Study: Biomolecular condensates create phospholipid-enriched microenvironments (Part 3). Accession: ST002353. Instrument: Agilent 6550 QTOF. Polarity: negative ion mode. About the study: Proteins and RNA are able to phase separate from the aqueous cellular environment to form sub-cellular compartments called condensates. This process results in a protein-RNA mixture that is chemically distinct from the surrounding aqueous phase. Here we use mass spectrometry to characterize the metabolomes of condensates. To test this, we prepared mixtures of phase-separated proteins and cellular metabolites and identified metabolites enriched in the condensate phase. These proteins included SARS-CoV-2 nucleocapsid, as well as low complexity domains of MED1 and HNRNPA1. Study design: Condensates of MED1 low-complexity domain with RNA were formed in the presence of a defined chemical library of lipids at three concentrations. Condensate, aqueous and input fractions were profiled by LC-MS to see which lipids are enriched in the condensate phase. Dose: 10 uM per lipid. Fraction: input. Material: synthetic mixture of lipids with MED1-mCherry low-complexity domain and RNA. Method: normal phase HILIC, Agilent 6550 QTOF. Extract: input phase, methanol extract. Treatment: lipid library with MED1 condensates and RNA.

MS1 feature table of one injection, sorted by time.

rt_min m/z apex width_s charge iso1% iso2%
8.36 208.935 3.1e4 9 - - -
8.36 483.135 2.7e4 13 - - -
8.36 430.835 1.4e4 8 - - -
8.36 357.021 1.2e4 30 - - -
8.36 285.004 1.2e4 31 - - -
8.36 295.157 1.2e4 32 - - -
8.36 487.025 1.2e4 15 - - -
8.36 180.991 1.1e4 31 - - -
8.36 337.899 1.1e4 6 - - -
8.38 204.016 1.8e4 8 - - -
8.38 302.996 1.3e4 18 - - -
8.38 247.170 1.1e4 30 - - -
8.38 307.006 1.1e4 22 - - -
8.38 231.175 1.0e4 25 - - -
8.39 146.046 3.4e4 8 - - -
8.39 369.060 3.1e4 7 - - -
8.39 242.988 2.2e4 75 - - -
8.39 112.937 1.9e4 21 - - -
8.39 182.996 1.6e4 8 - - -
8.39 309.003 1.3e4 18 - - -
8.39 419.032 1.3e4 18 - - -
8.39 146.989 1.2e4 27 - - -
8.39 369.012 1.2e4 14 - - -
8.39 189.040 1.1e4 12 - - -
8.41 204.054 1.9e4 8 - - -
8.41 250.002 1.7e4 21 - - -
8.41 246.989 1.5e4 4 - - -
8.41 393.012 1.3e4 32 - - -
8.41 294.983 1.2e4 31 - - -
8.41 207.008 1.1e4 8 - - -
8.41 356.011 1.1e4 6 - - -
8.41 181.026 1.1e4 21 - - -
8.43 276.996 1.7e4 66 - - -
8.43 39.004 1.6e4 64 - - -
8.43 317.022 1.2e4 12 - - -
8.44 207.051 4.1e4 10 - - -
8.44 253.002 2.3e4 77 - - -
8.44 249.975 1.7e4 67 - - -
8.44 259.005 1.3e4 64 - - -
8.44 270.993 1.2e4 25 - - -
8.44 157.088 1.1e4 16 - - -
8.44 441.007 9.8e3 17 - - -
8.46 511.819 3.8e4 13 2 57 -
8.46 411.030 3.0e4 20 - - -
8.46 353.010 1.1e4 8 - - -
8.46 377.002 1.0e4 15 - - -
8.46 508.044 9.8e3 13 - - -
8.46 182.012 9.7e3 15 - - -
8.46 435.008 9.5e3 15 - - -
8.46 321.000 9.2e3 13 - - -
8.46 427.006 9.2e3 15 - - -
8.46 531.002 8.6e3 14 - - -
8.46 523.013 8.2e3 15 - - -
8.46 525.014 7.4e3 12 - - -
8.48 143.108 2.4e4 73 - - -
8.48 327.032 1.6e4 49 - - -
8.48 509.007 1.2e4 17 - - -
8.48 218.990 1.1e4 17 - - -
8.48 431.012 1.0e4 9 - - -
8.48 270.252 1.0e4 16 - - -
8.48 187.998 9.4e3 13 - - -
8.48 375.014 8.8e3 14 - - -
8.48 355.012 8.8e3 12 - - -
8.48 337.205 8.6e3 13 - - -
8.48 73.029 7.7e3 13 - - -
8.48 372.052 7.0e3 5 - - -
8.48 368.015 6.9e3 8 - - -
8.48 338.016 6.7e3 13 - - -
8.48 312.014 6.3e3 5 - - -
8.49 290.011 9.5e3 13 - - -
8.49 92.996 9.5e3 16 - - -
8.49 226.004 9.3e3 13 - - -
8.49 413.020 9.1e3 13 - - -
8.49 475.014 8.4e3 14 - - -
8.49 537.016 7.4e3 13 - - -
8.49 634.055 7.0e3 12 - - -
8.49 481.016 7.0e3 13 - - -
8.49 541.013 6.9e3 11 - - -
8.49 278.006 6.9e3 6 - - -
8.49 569.017 6.7e3 7 - - -
8.49 521.015 6.3e3 7 - - -
8.51 830.521 3.6e4 10 1 47 -
8.51 449.017 3.4e4 16 1 30 29
8.51 323.524 1.6e4 16 - - -
8.51 708.085 1.4e4 66 - - -
8.51 304.025 1.2e4 15 - - -
8.51 274.020 1.1e4 12 - - -
8.51 135.971 1.1e4 18 - - -
8.51 345.042 1.1e4 18 - - -
8.51 349.010 9.9e3 13 - - -
8.51 273.010 9.4e3 7 - - -
8.51 281.248 9.2e3 16 - - -
8.51 241.004 8.8e3 6 - - -
8.51 376.025 8.5e3 16 - - -
8.51 493.013 8.3e3 13 - - -
8.51 405.014 7.9e3 8 - - -
8.51 332.018 7.6e3 7 - - -
8.51 485.011 7.5e3 14 - - -
8.51 365.010 7.5e3 13 - - -
8.51 403.063 6.3e3 8 - - -
